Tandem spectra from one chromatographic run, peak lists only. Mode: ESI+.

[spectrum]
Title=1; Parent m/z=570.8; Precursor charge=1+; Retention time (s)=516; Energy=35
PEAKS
555.1 <0.93>
554.3 <1.00>
531.6 <0.23>
528.8 <0.23>
527.1 <0.11>
500.0 <0.15>
479.0 <0.75>
478.0 <0.23>
467.0 <0.11>
459.1 <0.26>
458.4 <0.47>
436.9 <0.65>
426.3 <0.11>
337.3 <0.11>

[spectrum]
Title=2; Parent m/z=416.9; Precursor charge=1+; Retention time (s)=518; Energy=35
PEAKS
417.1 <0.15>
399.9 <1.00>
399.1 <0.49>
398.3 <0.26>
372.4 <0.09>
356.2 <0.05>
346.3 <0.11>
344.3 <0.07>
329.1 <0.62>
328.0 <0.97>
327.0 <0.33>
323.0 <0.12>
302.9 <0.44>
281.0 <0.15>

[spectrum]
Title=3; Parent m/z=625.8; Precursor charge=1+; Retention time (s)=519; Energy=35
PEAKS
625.7 <0.15>
616.0 <0.24>
608.0 <1.00>
607.1 <0.98>
553.6 <0.14>
536.7 <0.29>
532.0 <0.19>
530.9 <0.39>
528.5 <0.21>
511.6 <0.44>
510.9 <0.67>
490.0 <0.21>
488.9 <0.44>
395.0 <0.13>

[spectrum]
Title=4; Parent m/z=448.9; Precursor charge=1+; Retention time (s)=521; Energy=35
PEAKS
448.6 <0.12>
432.1 <0.25>
431.0 <1.00>
430.3 <0.63>
417.0 <0.17>
390.3 <0.09>
355.0 <0.55>
354.1 <0.13>
352.8 <0.16>
335.0 <0.45>
334.2 <0.30>
280.7 <0.39>
186.8 <0.08>
158.9 <0.10>

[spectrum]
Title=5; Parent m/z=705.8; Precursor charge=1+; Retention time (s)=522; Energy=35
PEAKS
689.0 <0.91>
688.2 <0.79>
678.9 <0.40>
663.2 <0.28>
659.7 <0.27>
645.3 <0.32>
619.1 <0.30>
613.0 <0.30>
593.0 <1.00>
592.2 <0.92>
590.1 <0.26>
574.0 <0.19>
571.1 <0.33>
570.4 <0.51>

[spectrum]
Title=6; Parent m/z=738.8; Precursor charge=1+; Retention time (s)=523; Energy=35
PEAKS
721.0 <0.76>
720.2 <1.00>
710.4 <0.24>
694.9 <0.27>
664.3 <0.22>
653.1 <0.24>
649.5 <0.38>
642.9 <0.27>
641.3 <0.22>
624.8 <0.87>
623.7 <0.39>
602.6 <0.53>
601.6 <0.79>
550.2 <0.27>

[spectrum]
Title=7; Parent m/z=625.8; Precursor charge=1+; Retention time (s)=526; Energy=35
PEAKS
607.9 <0.85>
607.2 <1.00>
606.3 <0.28>
605.2 <0.31>
538.2 <0.30>
531.8 <0.54>
530.6 <0.37>
528.7 <0.31>
512.6 <0.26>
511.7 <0.46>
510.8 <0.76>
490.0 <0.93>
488.8 <0.53>
452.0 <0.24>

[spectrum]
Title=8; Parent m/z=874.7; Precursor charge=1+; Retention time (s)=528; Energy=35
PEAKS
856.9 <1.00>
856.0 <0.32>
828.7 <0.30>
777.6 <0.34>
760.8 <0.56>
759.9 <0.74>
759.1 <0.38>
741.9 <0.23>
738.8 <0.30>
737.8 <0.55>
624.2 <0.22>
593.1 <0.18>
522.4 <0.16>
472.1 <0.16>

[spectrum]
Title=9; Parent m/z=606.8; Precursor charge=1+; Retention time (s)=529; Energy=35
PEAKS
606.8 <0.08>
589.5 <0.13>
588.8 <1.00>
587.9 <0.55>
563.1 <0.12>
562.0 <0.08>
549.0 <0.06>
513.0 <0.38>
511.8 <0.15>
501.1 <0.06>
492.9 <0.23>
491.9 <0.25>
470.9 <0.30>
469.9 <0.10>

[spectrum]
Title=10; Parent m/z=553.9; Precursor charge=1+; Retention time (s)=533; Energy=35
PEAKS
553.6 <0.17>
536.7 <0.15>
535.8 <1.00>
534.9 <0.44>
525.5 <0.11>
518.1 <0.13>
510.2 <0.16>
460.0 <0.15>
458.9 <0.17>
457.9 <0.11>
440.1 <0.31>
438.9 <0.39>
418.0 <0.25>
158.9 <0.50>

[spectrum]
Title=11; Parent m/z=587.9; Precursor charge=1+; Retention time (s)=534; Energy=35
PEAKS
587.9 <0.17>
571.8 <0.26>
570.9 <1.00>
569.6 <0.15>
552.4 <0.08>
545.1 <0.11>
494.8 <0.43>
474.9 <0.35>
474.3 <0.16>
453.0 <0.66>
452.0 <0.10>
401.2 <0.07>
323.3 <0.06>
322.6 <0.07>

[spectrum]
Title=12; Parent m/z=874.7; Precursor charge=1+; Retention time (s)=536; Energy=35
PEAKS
856.3 <1.00>
855.3 <0.17>
815.8 <0.12>
785.2 <0.11>
780.8 <0.19>
778.6 <0.25>
777.4 <0.23>
759.8 <0.67>
738.8 <0.44>
737.7 <0.15>
712.0 <0.27>
706.1 <0.10>
601.7 <0.12>
595.0 <0.15>

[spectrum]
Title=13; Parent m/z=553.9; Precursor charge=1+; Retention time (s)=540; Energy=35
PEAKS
553.9 <0.17>
536.7 <0.13>
535.9 <0.89>
535.2 <1.00>
533.0 <0.11>
523.0 <0.18>
461.0 <0.19>
459.9 <0.35>
440.0 <0.45>
438.9 <0.46>
422.2 <0.19>
417.8 <0.13>
417.0 <0.28>
158.9 <0.80>

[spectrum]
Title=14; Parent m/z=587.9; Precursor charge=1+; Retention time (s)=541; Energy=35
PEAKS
587.6 <0.10>
571.7 <0.28>
570.9 <1.00>
569.9 <0.11>
560.7 <0.10>
559.2 <0.07>
545.1 <0.10>
544.4 <0.19>
494.9 <0.14>
494.2 <0.14>
474.9 <0.16>
474.2 <0.18>
452.8 <0.39>
431.5 <0.05>

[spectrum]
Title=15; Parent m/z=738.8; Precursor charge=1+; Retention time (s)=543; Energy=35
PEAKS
721.5 <0.28>
720.5 <1.00>
679.3 <0.12>
644.7 <0.28>
642.3 <0.14>
624.7 <0.63>
623.6 <0.49>
602.9 <0.41>
601.9 <0.41>
581.0 <0.11>
540.4 <0.24>
524.9 <0.14>
515.0 <0.14>
456.9 <0.15>

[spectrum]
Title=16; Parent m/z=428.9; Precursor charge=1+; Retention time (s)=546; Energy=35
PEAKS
413.9 <0.02>
412.9 <0.17>
412.2 <0.07>
359.3 <0.05>
358.5 <0.03>
343.1 <0.20>
342.1 <0.26>
341.0 <0.10>
337.0 <0.45>
336.1 <0.04>
334.9 <0.03>
316.9 <0.14>
294.9 <0.21>
159.0 <1.00>

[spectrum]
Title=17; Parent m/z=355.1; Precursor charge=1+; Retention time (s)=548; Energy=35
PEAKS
339.0 <0.02>
338.0 <0.02>
336.9 <0.12>
285.0 <0.11>
267.1 <1.00>

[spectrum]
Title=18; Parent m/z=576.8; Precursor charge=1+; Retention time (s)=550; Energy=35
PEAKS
559.8 <0.20>
558.8 <1.00>
557.9 <0.73>
548.9 <0.20>
535.2 <0.17>
532.8 <0.16>
515.3 <0.16>
489.0 <0.21>
482.9 <0.37>
481.8 <0.13>
463.0 <0.39>
462.2 <0.49>
461.3 <0.14>
441.1 <0.18>

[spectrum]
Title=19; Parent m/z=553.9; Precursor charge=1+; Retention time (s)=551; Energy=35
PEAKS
553.6 <0.33>
536.6 <0.27>
535.7 <1.00>
534.8 <0.29>
526.2 <0.10>
509.1 <0.14>
481.9 <0.10>
459.9 <0.14>
439.8 <0.60>
438.8 <0.36>
420.7 <0.11>
418.0 <0.12>
313.3 <0.10>
158.9 <0.34>

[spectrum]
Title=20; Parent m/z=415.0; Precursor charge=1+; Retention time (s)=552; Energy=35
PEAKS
414.9 <0.07>
399.1 <0.05>
398.0 <0.07>
397.0 <0.25>
370.8 <0.05>
344.8 <0.09>
327.0 <1.00>
320.9 <0.05>
301.0 <0.13>
300.4 <0.02>

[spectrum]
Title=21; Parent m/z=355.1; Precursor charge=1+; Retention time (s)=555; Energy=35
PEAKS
339.0 <0.04>
337.0 <0.09>
336.3 <0.03>
285.0 <0.11>
267.0 <1.00>

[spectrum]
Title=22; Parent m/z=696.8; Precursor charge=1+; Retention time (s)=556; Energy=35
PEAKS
679.8 <0.03>
678.9 <0.07>
678.2 <0.14>
655.9 <0.02>
602.9 <0.12>
601.6 <0.02>
599.8 <0.02>
582.9 <0.14>
582.1 <0.05>
560.9 <1.00>
560.1 <0.13>
441.0 <0.03>

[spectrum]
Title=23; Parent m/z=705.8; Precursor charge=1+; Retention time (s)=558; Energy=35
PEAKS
688.0 <1.00>
687.0 <0.56>
649.6 <0.21>
642.8 <0.24>
625.6 <0.26>
611.6 <0.79>
601.0 <0.22>
591.9 <0.60>
590.9 <0.41>
573.0 <0.23>
569.8 <0.30>
568.8 <0.47>
562.9 <0.29>
424.1 <0.76>

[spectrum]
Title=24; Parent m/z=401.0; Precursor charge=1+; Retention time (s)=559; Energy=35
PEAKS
400.8 <0.03>
386.0 <0.26>
385.0 <1.00>
383.8 <0.06>
382.8 <0.28>
382.0 <0.06>
306.9 <0.07>
287.0 <0.12>

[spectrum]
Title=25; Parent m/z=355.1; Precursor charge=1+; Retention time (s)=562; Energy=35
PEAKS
339.1 <0.03>
337.9 <0.02>
336.8 <0.14>
285.1 <0.13>
284.4 <0.02>
275.1 <0.02>
267.0 <1.00>

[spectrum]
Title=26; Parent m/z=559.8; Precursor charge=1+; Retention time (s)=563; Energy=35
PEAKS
544.0 <0.17>
543.1 <0.67>
542.4 <0.48>
519.9 <0.18>
517.1 <0.21>
480.8 <0.23>
466.9 <1.00>
466.1 <0.30>
462.9 <0.18>
446.9 <0.34>
446.2 <0.37>
425.0 <0.27>
423.5 <0.24>
403.2 <0.19>

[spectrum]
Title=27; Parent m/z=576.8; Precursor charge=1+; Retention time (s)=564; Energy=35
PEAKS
559.8 <0.24>
558.8 <1.00>
558.0 <0.45>
553.3 <0.14>
535.7 <0.56>
532.7 <0.21>
531.7 <0.14>
516.8 <0.13>
483.0 <0.20>
463.1 <0.22>
462.3 <0.13>
458.9 <0.13>
456.2 <0.11>
441.0 <0.39>

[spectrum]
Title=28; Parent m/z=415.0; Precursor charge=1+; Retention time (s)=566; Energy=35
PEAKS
399.1 <0.03>
398.0 <0.06>
396.8 <0.39>
395.0 <0.03>
374.0 <0.04>
371.1 <0.03>
368.8 <0.03>
344.9 <0.06>
344.3 <0.05>
335.0 <0.06>
326.9 <1.00>
321.0 <0.02>
316.9 <0.11>
300.8 <0.46>

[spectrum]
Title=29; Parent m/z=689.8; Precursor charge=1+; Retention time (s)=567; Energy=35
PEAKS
673.6 <0.51>
672.9 <0.83>
672.2 <0.50>
649.5 <0.35>
618.9 <0.20>
610.9 <0.56>
600.7 <0.18>
597.0 <0.37>
595.8 <0.88>
577.0 <1.00>
576.0 <0.35>
559.1 <0.30>
554.8 <0.38>
508.6 <0.18>

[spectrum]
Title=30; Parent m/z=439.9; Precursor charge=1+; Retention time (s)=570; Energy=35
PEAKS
440.1 <0.03>
423.9 <1.00>
423.1 <0.63>
421.9 <0.33>
399.7 <0.03>
397.0 <0.03>
360.9 <0.11>
359.8 <0.03>
346.8 <0.09>
342.8 <0.06>
327.1 <0.12>
326.1 <0.09>
321.2 <0.02>
159.0 <0.25>

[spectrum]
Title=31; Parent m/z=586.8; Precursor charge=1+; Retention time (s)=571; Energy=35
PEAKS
587.0 <0.18>
569.8 <1.00>
568.8 <0.81>
545.9 <0.31>
541.8 <0.16>
506.8 <0.35>
506.0 <0.21>
492.8 <0.50>
489.4 <0.17>
488.5 <0.17>
472.8 <0.32>
471.9 <0.20>
451.0 <0.29>
449.8 <0.25>

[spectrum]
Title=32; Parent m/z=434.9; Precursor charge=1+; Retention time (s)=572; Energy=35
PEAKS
418.9 <0.31>
418.0 <1.00>
417.1 <0.39>
394.6 <0.08>
372.4 <0.08>
356.9 <0.12>
355.9 <0.29>
342.9 <0.53>
342.3 <0.09>
340.9 <0.30>
337.8 <0.16>
321.9 <0.50>
321.2 <0.13>
304.8 <0.22>

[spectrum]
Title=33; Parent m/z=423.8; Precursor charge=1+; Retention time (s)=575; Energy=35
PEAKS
407.0 <0.20>
405.8 <1.00>
404.9 <0.37>
387.8 <0.06>
352.0 <0.06>
343.8 <0.25>
342.8 <0.20>
329.8 <0.54>
326.0 <0.12>
325.0 <0.07>
309.9 <0.06>
309.1 <0.06>
303.1 <0.06>
285.1 <0.07>

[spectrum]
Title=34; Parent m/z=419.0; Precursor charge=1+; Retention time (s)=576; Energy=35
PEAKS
403.1 <0.20>
402.2 <0.09>
400.9 <1.00>
377.8 <0.03>
374.7 <0.04>
339.1 <0.05>
330.1 <0.09>
329.0 <0.03>
324.8 <0.03>
320.8 <0.08>
304.8 <0.30>

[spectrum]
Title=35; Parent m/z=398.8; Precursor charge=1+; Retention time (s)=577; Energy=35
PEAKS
383.1 <0.16>
382.0 <0.29>
380.9 <0.72>
379.8 <0.20>
368.9 <0.04>
357.8 <0.03>
357.0 <0.04>
318.9 <0.11>
318.1 <0.07>
301.0 <1.00>
300.3 <0.15>
284.9 <0.05>
283.8 <0.17>
282.8 <0.03>

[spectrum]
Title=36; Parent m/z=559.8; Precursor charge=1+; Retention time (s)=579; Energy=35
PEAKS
542.7 <0.36>
541.9 <1.00>
540.9 <0.52>
518.7 <0.18>
479.9 <0.20>
479.3 <0.13>
478.6 <0.26>
466.0 <0.33>
462.0 <0.24>
461.0 <0.29>
446.0 <0.25>
444.9 <0.32>
443.1 <0.14>
423.8 <0.78>

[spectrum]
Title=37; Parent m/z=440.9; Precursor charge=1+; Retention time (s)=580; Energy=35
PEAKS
423.8 <1.00>
423.0 <0.75>
421.9 <0.25>
413.2 <0.05>
406.9 <0.07>
399.3 <0.08>
360.9 <0.24>
359.9 <0.05>
346.9 <0.11>
342.7 <0.11>
341.7 <0.04>
326.9 <0.09>
321.0 <0.05>
159.0 <0.06>

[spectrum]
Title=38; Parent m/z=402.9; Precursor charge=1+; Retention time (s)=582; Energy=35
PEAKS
387.9 <0.20>
386.8 <1.00>
385.6 <0.19>
384.9 <0.10>
362.9 <0.09>
362.0 <0.03>
324.0 <0.05>
323.2 <0.06>
309.7 <0.03>
306.9 <0.02>
305.9 <0.03>
304.8 <0.05>
290.0 <0.03>
288.7 <0.09>

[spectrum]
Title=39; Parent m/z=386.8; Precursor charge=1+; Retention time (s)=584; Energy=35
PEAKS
387.1 <0.09>
369.8 <0.41>
368.8 <0.85>
368.0 <0.43>
345.7 <0.09>
344.7 <0.18>
307.1 <0.09>
306.4 <0.18>
305.2 <0.10>
300.9 <0.06>
293.0 <0.05>
292.1 <0.09>
288.7 <1.00>
272.9 <0.07>

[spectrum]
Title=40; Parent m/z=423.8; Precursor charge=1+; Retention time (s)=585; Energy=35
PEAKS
406.8 <0.28>
405.9 <1.00>
405.1 <0.93>
400.7 <0.07>
382.5 <0.15>
379.1 <0.17>
365.2 <0.08>
344.0 <0.27>
342.9 <0.07>
329.8 <0.48>
325.7 <0.17>
307.6 <0.07>
302.9 <0.07>
272.0 <0.07>

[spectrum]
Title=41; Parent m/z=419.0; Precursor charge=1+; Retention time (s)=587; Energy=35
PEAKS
418.8 <0.04>
403.0 <0.26>
402.0 <0.12>
401.0 <1.00>
400.3 <0.15>
391.0 <0.04>
374.3 <0.03>
338.9 <0.03>
331.1 <0.04>
330.1 <0.08>
329.1 <0.03>
324.9 <0.08>
320.8 <0.06>
305.0 <0.43>

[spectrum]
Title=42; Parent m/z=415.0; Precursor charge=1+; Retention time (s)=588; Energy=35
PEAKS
399.2 <0.07>
397.8 <0.16>
396.8 <0.61>
370.9 <0.05>
344.8 <0.08>
335.7 <0.03>
334.8 <0.11>
332.7 <0.04>
326.9 <1.00>
323.1 <0.04>
321.1 <0.06>
318.7 <0.04>
316.8 <0.12>
300.9 <0.61>

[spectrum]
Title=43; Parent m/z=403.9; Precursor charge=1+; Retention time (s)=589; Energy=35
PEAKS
403.8 <0.09>
388.1 <0.32>
387.0 <1.00>
385.9 <0.52>
384.9 <0.26>
363.0 <0.08>
362.2 <0.05>
322.9 <0.04>
309.8 <0.08>
308.8 <0.04>
308.0 <0.05>
304.8 <0.05>
289.9 <0.05>
288.8 <0.09>

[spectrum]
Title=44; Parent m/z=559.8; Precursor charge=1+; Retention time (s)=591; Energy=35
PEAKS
559.6 <0.33>
542.9 <0.20>
542.0 <0.97>
541.1 <1.00>
524.6 <0.12>
518.5 <0.15>
516.2 <0.16>
515.2 <0.27>
503.9 <0.13>
466.0 <0.25>
465.0 <0.28>
446.0 <0.32>
445.0 <0.40>
423.7 <0.46>

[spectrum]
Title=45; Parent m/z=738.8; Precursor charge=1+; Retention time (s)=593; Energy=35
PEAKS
720.9 <1.00>
720.2 <1.00>
719.6 <0.35>
718.3 <0.30>
703.0 <0.25>
693.6 <0.18>
692.5 <0.30>
658.4 <0.45>
645.0 <0.21>
624.5 <0.71>
602.9 <0.46>
601.7 <0.19>
595.1 <0.18>
499.7 <0.17>

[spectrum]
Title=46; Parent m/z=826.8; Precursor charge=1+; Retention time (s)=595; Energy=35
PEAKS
809.5 <0.18>
808.4 <0.95>
798.1 <0.11>
762.6 <0.12>
754.3 <0.14>
746.2 <0.11>
733.2 <0.17>
732.4 <0.44>
712.7 <0.25>
711.9 <0.22>
708.7 <0.10>
690.8 <1.00>
689.9 <0.57>
648.3 <0.13>

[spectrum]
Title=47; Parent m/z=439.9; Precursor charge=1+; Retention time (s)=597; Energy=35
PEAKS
423.8 <1.00>
422.8 <0.73>
421.8 <0.45>
413.0 <0.04>
399.9 <0.13>
397.2 <0.06>
396.3 <0.09>
367.1 <0.06>
360.9 <0.13>
346.9 <0.09>
327.0 <0.13>
326.2 <0.05>
159.0 <0.41>
158.4 <0.04>

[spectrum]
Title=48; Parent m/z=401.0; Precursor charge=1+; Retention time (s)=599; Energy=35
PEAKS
387.0 <0.03>
386.0 <0.25>
385.0 <1.00>
383.9 <0.05>
382.9 <0.34>
382.2 <0.06>
380.8 <0.02>
359.8 <0.04>
307.1 <0.04>
286.8 <0.07>

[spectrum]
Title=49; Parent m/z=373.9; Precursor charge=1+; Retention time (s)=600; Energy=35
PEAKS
373.8 <0.05>
358.6 <0.06>
356.9 <0.24>
355.7 <1.00>
354.4 <0.12>
346.2 <0.14>
344.9 <0.09>
337.3 <0.06>
332.9 <0.05>
332.0 <0.09>
330.1 <0.08>
313.9 <0.06>
301.2 <0.06>
193.2 <0.06>

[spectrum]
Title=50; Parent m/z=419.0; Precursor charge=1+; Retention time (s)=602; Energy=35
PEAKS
402.9 <0.18>
401.8 <0.06>
400.9 <1.00>
377.9 <0.04>
375.3 <0.02>
374.7 <0.02>
373.1 <0.02>
331.0 <0.03>
330.0 <0.05>
329.2 <0.04>
324.9 <0.16>
305.0 <0.20>
304.3 <0.04>
265.0 <0.02>

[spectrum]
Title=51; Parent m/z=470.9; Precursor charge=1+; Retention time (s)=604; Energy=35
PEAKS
470.6 <0.15>
454.0 <0.11>
453.0 <1.00>
452.1 <0.40>
450.9 <0.11>
434.7 <0.16>
420.9 <0.08>
399.1 <0.14>
376.9 <0.55>
357.0 <0.31>
356.2 <0.12>
352.9 <0.12>
335.1 <0.15>
334.1 <0.12>

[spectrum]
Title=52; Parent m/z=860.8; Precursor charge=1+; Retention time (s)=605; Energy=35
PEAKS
842.9 <0.29>
842.0 <0.43>
831.5 <0.10>
819.8 <0.17>
818.2 <0.08>
817.0 <0.16>
815.8 <0.13>
799.1 <0.08>
746.7 <0.30>
745.8 <1.00>
745.1 <0.09>
728.4 <0.08>
724.7 <0.12>
723.9 <0.22>

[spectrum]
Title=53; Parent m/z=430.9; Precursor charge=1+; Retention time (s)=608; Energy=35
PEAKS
414.0 <0.03>
413.1 <0.31>
412.2 <0.18>
370.8 <0.03>
359.4 <0.06>
358.5 <0.04>
343.1 <0.29>
342.0 <0.42>
341.0 <0.17>
336.9 <0.74>
335.8 <0.04>
317.0 <0.24>
295.0 <0.27>
159.0 <1.00>

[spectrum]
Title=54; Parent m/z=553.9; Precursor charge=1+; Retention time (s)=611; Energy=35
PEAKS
553.9 <0.24>
539.9 <0.10>
536.9 <0.49>
535.8 <1.00>
534.9 <0.74>
517.4 <0.14>
512.4 <0.25>
508.7 <0.14>
467.8 <0.09>
459.2 <0.28>
439.7 <0.21>
439.0 <0.14>
417.1 <0.16>
159.0 <0.28>

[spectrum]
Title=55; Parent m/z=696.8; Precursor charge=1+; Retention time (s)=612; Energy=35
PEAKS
696.8 <0.04>
679.8 <0.04>
678.8 <0.26>
638.4 <0.03>
602.6 <0.03>
600.5 <0.05>
582.8 <0.04>
581.7 <0.04>
578.3 <0.02>
560.9 <1.00>
532.5 <0.03>
517.2 <0.02>
430.8 <0.03>
383.8 <0.04>

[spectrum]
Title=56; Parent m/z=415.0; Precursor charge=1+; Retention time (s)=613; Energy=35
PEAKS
411.2 <0.02>
399.1 <0.04>
398.1 <0.04>
397.0 <0.25>
386.7 <0.03>
379.0 <0.03>
370.5 <0.02>
344.7 <0.03>
327.0 <1.00>
321.1 <0.05>
300.9 <0.07>

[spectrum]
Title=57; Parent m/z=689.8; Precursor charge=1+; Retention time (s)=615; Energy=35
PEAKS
681.4 <0.11>
672.9 <1.00>
672.0 <0.35>
649.5 <0.09>
644.5 <0.11>
610.8 <0.11>
597.1 <0.13>
596.4 <0.25>
594.5 <0.11>
576.9 <0.55>
576.0 <0.36>
552.3 <0.12>
533.1 <0.10>
509.2 <0.20>

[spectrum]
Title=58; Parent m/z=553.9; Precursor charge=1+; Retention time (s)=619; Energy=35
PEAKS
553.7 <0.11>
535.9 <1.00>
534.9 <0.42>
507.5 <0.18>
490.4 <0.06>
481.4 <0.11>
460.0 <0.23>
459.0 <0.12>
456.9 <0.08>
439.9 <0.34>
438.9 <0.27>
417.6 <0.13>
361.8 <0.09>
159.0 <0.34>

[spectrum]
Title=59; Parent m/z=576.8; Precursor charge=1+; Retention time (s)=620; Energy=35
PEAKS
576.7 <0.32>
559.9 <0.36>
558.8 <1.00>
558.2 <0.46>
556.2 <0.10>
534.1 <0.14>
531.3 <0.09>
516.6 <0.09>
514.9 <0.10>
483.3 <0.11>
482.5 <0.43>
462.9 <0.51>
440.9 <0.17>
440.0 <0.16>

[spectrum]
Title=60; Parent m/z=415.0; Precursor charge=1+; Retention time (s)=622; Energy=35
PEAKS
414.8 <0.08>
399.1 <0.05>
398.1 <0.10>
396.9 <0.31>
373.9 <0.02>
344.6 <0.13>
327.0 <1.00>
321.0 <0.05>
302.1 <0.04>
300.9 <0.09>
271.0 <0.02>

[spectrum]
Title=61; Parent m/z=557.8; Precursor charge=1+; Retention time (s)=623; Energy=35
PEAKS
557.6 <0.15>
539.9 <1.00>
538.8 <0.27>
517.0 <0.12>
515.9 <0.13>
471.3 <0.08>
464.0 <0.25>
463.1 <0.17>
443.9 <0.36>
442.8 <0.33>
440.0 <0.21>
422.0 <0.50>
421.2 <0.19>
412.7 <0.08>

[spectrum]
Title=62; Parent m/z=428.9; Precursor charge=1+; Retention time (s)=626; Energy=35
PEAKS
413.8 <0.05>
412.8 <0.51>
389.2 <0.03>
360.0 <0.07>
358.9 <0.06>
343.0 <0.23>
342.1 <0.34>
341.1 <0.15>
336.8 <0.50>
334.9 <0.03>
316.9 <0.24>
315.6 <0.04>
295.1 <0.21>
159.0 <1.00>

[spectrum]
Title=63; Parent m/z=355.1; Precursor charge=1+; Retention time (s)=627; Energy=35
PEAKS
339.1 <0.04>
336.9 <0.13>
285.0 <0.16>
267.1 <1.00>

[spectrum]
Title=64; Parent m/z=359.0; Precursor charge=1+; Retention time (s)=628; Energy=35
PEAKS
343.4 <0.02>
342.1 <0.11>
341.0 <1.00>
340.4 <0.09>
327.0 <0.19>
317.9 <0.02>
314.9 <0.05>
313.9 <0.02>
288.0 <0.03>
286.7 <0.03>
271.0 <0.05>
270.0 <0.13>
269.0 <0.11>
264.9 <0.06>

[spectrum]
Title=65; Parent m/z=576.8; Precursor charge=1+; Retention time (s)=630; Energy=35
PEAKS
577.1 <0.11>
559.7 <0.16>
558.9 <1.00>
558.0 <0.57>
549.2 <0.14>
504.0 <0.26>
482.9 <0.38>
462.9 <0.24>
462.2 <0.23>
440.8 <0.17>
415.1 <0.18>
406.7 <0.10>
355.2 <0.24>
311.1 <0.14>

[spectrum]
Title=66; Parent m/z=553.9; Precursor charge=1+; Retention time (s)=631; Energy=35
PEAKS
554.0 <0.21>
536.9 <0.19>
535.9 <1.00>
535.0 <0.57>
519.6 <0.16>
518.1 <0.09>
516.9 <0.14>
478.0 <0.15>
459.7 <0.22>
458.7 <0.21>
456.7 <0.10>
439.9 <0.34>
438.7 <0.14>
159.0 <0.21>

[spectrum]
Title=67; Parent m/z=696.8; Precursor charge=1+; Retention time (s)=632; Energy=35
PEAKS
696.8 <0.03>
679.6 <0.04>
678.7 <0.14>
678.0 <0.04>
677.4 <0.03>
651.3 <0.04>
602.8 <0.11>
583.0 <0.14>
582.0 <0.06>
560.9 <1.00>
560.3 <0.21>
547.1 <0.03>
535.1 <0.03>
406.4 <0.03>

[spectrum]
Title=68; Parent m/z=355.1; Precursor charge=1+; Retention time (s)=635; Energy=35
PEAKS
339.1 <0.05>
337.0 <0.06>
284.9 <0.14>
267.0 <1.00>
260.9 <0.02>

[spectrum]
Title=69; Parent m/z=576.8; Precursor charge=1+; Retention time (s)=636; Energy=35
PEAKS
576.6 <0.27>
559.8 <0.13>
558.9 <1.00>
558.0 <0.38>
550.7 <0.13>
533.2 <0.11>
531.0 <0.12>
503.1 <0.11>
482.9 <0.66>
481.3 <0.10>
462.9 <0.21>
462.1 <0.23>
441.0 <0.16>
310.9 <0.17>

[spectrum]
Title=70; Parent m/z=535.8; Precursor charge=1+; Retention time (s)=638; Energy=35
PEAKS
521.0 <0.04>
520.0 <0.04>
518.9 <0.11>
517.9 <0.25>
517.1 <0.14>
507.4 <0.03>
442.0 <0.04>
440.7 <0.05>
439.7 <0.34>
438.9 <0.04>
422.0 <1.00>
421.2 <0.11>
399.9 <0.04>
399.0 <0.04>

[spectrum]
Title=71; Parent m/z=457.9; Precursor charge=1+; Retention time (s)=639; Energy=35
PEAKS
457.8 <0.22>
442.9 <0.14>
441.0 <0.41>
439.9 <0.96>
439.1 <0.26>
430.2 <0.12>
429.3 <0.12>
414.0 <0.15>
413.0 <0.22>
385.9 <0.14>
363.8 <0.33>
362.8 <0.13>
344.0 <0.24>
159.0 <1.00>

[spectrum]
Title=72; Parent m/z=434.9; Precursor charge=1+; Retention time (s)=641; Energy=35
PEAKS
423.0 <0.09>
416.9 <1.00>
416.2 <0.51>
399.2 <0.08>
393.9 <0.09>
392.9 <0.09>
390.9 <0.08>
390.1 <0.10>
358.7 <0.17>
341.9 <0.08>
341.0 <0.75>
339.9 <0.14>
320.9 <0.10>
299.1 <0.08>

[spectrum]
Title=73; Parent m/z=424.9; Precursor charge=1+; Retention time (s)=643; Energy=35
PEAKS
407.9 <0.05>
406.9 <0.25>
406.0 <0.13>
397.9 <0.02>
397.1 <0.04>
381.0 <0.02>
379.0 <0.03>
378.1 <0.03>
331.0 <0.10>
329.9 <0.03>
328.8 <0.02>
159.0 <1.00>

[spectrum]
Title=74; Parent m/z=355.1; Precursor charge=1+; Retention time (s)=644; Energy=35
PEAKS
339.0 <0.04>
336.9 <0.08>
284.9 <0.14>
267.0 <1.00>

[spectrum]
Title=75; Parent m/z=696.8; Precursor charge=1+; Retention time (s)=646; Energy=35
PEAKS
696.5 <0.03>
679.6 <0.02>
678.8 <0.06>
678.1 <0.10>
651.1 <0.03>
616.2 <0.03>
611.4 <0.02>
607.2 <0.02>
603.1 <0.04>
602.3 <0.04>
600.1 <0.03>
582.9 <0.12>
582.0 <0.02>
560.8 <1.00>

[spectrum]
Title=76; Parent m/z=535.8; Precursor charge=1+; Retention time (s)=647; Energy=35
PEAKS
535.9 <0.04>
521.0 <0.04>
520.2 <0.09>
518.9 <0.19>
517.8 <0.24>
516.7 <0.16>
508.1 <0.04>
503.8 <0.03>
491.2 <0.07>
442.0 <0.06>
439.9 <0.30>
439.3 <0.04>
422.1 <1.00>
421.4 <0.31>

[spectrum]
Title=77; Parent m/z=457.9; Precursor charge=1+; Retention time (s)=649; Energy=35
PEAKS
457.8 <0.16>
441.0 <0.19>
439.8 <1.00>
438.7 <0.20>
416.4 <0.14>
414.7 <0.05>
414.0 <0.15>
398.5 <0.08>
372.8 <0.05>
363.9 <0.44>
344.1 <0.21>
342.9 <0.09>
329.0 <0.07>
159.0 <0.66>

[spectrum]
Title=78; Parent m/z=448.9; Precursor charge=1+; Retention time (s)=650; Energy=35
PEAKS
448.8 <0.10>
432.1 <0.17>
430.9 <1.00>
430.0 <0.29>
413.3 <0.10>
405.1 <0.12>
404.0 <0.10>
355.1 <0.09>
354.4 <0.35>
352.8 <0.14>
334.8 <0.38>
312.8 <0.16>
280.8 <0.10>
158.9 <0.13>

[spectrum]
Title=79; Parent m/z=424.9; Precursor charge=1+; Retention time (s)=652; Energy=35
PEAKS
424.7 <0.05>
407.9 <0.05>
406.9 <0.39>
406.0 <0.15>
394.0 <0.03>
381.0 <0.03>
378.6 <0.03>
352.0 <0.04>
337.0 <0.04>
332.1 <0.02>
330.8 <0.12>
322.7 <0.03>
310.9 <0.06>
159.0 <1.00>

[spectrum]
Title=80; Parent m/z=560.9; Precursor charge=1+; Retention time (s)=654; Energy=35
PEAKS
542.8 <1.00>
541.8 <0.45>
532.2 <0.14>
525.3 <0.20>
519.9 <0.19>
514.7 <0.14>
466.8 <0.42>
466.0 <0.13>
447.0 <0.58>
446.1 <0.28>
425.0 <0.87>
423.8 <0.13>
393.2 <0.18>
158.9 <0.26>

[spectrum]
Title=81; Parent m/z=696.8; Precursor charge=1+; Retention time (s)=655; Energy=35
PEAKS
696.6 <0.06>
679.0 <0.17>
678.3 <0.07>
660.4 <0.03>
653.2 <0.03>
620.7 <0.03>
615.7 <0.03>
602.8 <0.04>
600.7 <0.03>
599.7 <0.03>
583.0 <0.16>
582.0 <0.06>
560.8 <1.00>
517.0 <0.04>

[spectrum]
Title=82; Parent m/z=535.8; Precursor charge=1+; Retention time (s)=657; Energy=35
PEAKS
521.1 <0.05>
520.0 <0.12>
519.0 <0.19>
518.0 <0.24>
516.9 <0.23>
509.1 <0.03>
494.4 <0.03>
490.7 <0.05>
473.6 <0.03>
447.0 <0.03>
441.9 <0.03>
439.7 <0.51>
421.8 <1.00>
387.7 <0.03>

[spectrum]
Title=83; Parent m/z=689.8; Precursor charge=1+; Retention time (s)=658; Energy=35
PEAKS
673.5 <0.17>
672.8 <1.00>
671.8 <0.26>
670.3 <0.09>
661.2 <0.18>
644.5 <0.21>
596.7 <0.36>
595.0 <0.09>
577.0 <0.23>
576.4 <0.19>
573.8 <0.13>
555.0 <0.50>
553.8 <0.09>
544.6 <0.14>

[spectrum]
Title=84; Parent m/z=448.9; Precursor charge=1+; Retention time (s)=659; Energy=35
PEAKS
430.9 <1.00>
430.2 <0.26>
417.9 <0.12>
407.9 <0.24>
404.9 <0.23>
386.0 <0.20>
355.2 <0.18>
354.5 <0.15>
353.1 <0.10>
335.0 <0.30>
312.9 <0.12>
248.1 <0.10>
176.8 <0.14>
159.0 <0.48>

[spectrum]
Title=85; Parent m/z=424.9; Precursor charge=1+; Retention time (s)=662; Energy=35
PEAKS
408.3 <0.03>
407.6 <0.06>
406.8 <0.29>
396.9 <0.04>
381.0 <0.04>
380.2 <0.03>
379.5 <0.03>
378.6 <0.03>
330.9 <0.17>
329.9 <0.03>
313.2 <0.03>
311.0 <0.04>
310.2 <0.06>
159.0 <1.00>

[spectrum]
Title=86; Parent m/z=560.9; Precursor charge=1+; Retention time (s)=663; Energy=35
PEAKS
560.7 <0.35>
542.9 <1.00>
542.0 <0.32>
541.3 <0.14>
525.1 <0.13>
516.6 <0.13>
513.9 <0.13>
467.0 <0.54>
465.8 <0.16>
447.0 <0.21>
445.8 <0.22>
425.1 <0.38>
424.1 <0.22>
159.1 <0.18>

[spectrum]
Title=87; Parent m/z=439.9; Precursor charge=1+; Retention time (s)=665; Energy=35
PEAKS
439.8 <0.26>
423.9 <0.30>
422.9 <0.88>
422.1 <0.90>
421.3 <0.09>
399.9 <0.05>
377.1 <0.05>
346.8 <0.13>
344.8 <0.05>
342.9 <0.08>
327.0 <0.07>
326.3 <0.07>
305.0 <0.09>
159.0 <1.00>

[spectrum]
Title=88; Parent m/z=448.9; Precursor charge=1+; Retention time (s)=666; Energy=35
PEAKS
448.9 <0.17>
431.3 <0.38>
430.5 <1.00>
417.0 <0.08>
414.2 <0.06>
402.8 <0.09>
365.0 <0.07>
354.9 <0.28>
335.1 <0.21>
313.1 <0.08>
281.1 <0.09>
270.1 <0.08>
165.1 <0.06>
159.0 <0.12>

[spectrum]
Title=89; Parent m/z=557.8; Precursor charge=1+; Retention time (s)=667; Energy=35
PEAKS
557.9 <0.19>
540.7 <0.26>
539.9 <0.50>
539.0 <0.53>
522.0 <0.14>
521.0 <0.10>
477.7 <0.10>
463.1 <0.24>
451.7 <0.14>
443.9 <0.51>
442.9 <0.15>
439.7 <0.45>
421.9 <1.00>
421.3 <0.43>

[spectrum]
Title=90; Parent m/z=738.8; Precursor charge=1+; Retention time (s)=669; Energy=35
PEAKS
738.5 <0.14>
721.7 <0.18>
720.8 <1.00>
719.7 <0.48>
702.2 <0.35>
687.0 <0.11>
645.1 <0.11>
644.1 <0.35>
624.8 <0.68>
623.8 <0.54>
607.0 <0.18>
602.8 <0.26>
602.1 <0.33>
601.2 <0.30>

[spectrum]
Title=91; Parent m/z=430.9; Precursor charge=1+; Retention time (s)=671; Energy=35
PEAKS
430.6 <0.05>
413.0 <0.21>
412.4 <0.09>
390.0 <0.04>
343.2 <0.12>
342.1 <0.32>
341.1 <0.07>
337.3 <0.05>
336.7 <0.21>
334.9 <0.03>
317.0 <0.17>
316.2 <0.05>
294.9 <0.19>
159.0 <1.00>

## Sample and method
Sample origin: Homo sapiens
Mass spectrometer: Thermo LTQ XL
Preparation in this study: Sweat pooled, frozen, lyophilized; SDS-PAGE in 2 gels (175 ug peptides or 2 ug protein), slices excised, in-gel digested, reversed-phase nanoLC-MS/MS (Easy-Spray PepMap) on LTQ XL.
Material: sweat
Fraction: gel slice 6
Treatment: exercise on treadmill
Method: gel loaded with 175ug_Peptide
Project: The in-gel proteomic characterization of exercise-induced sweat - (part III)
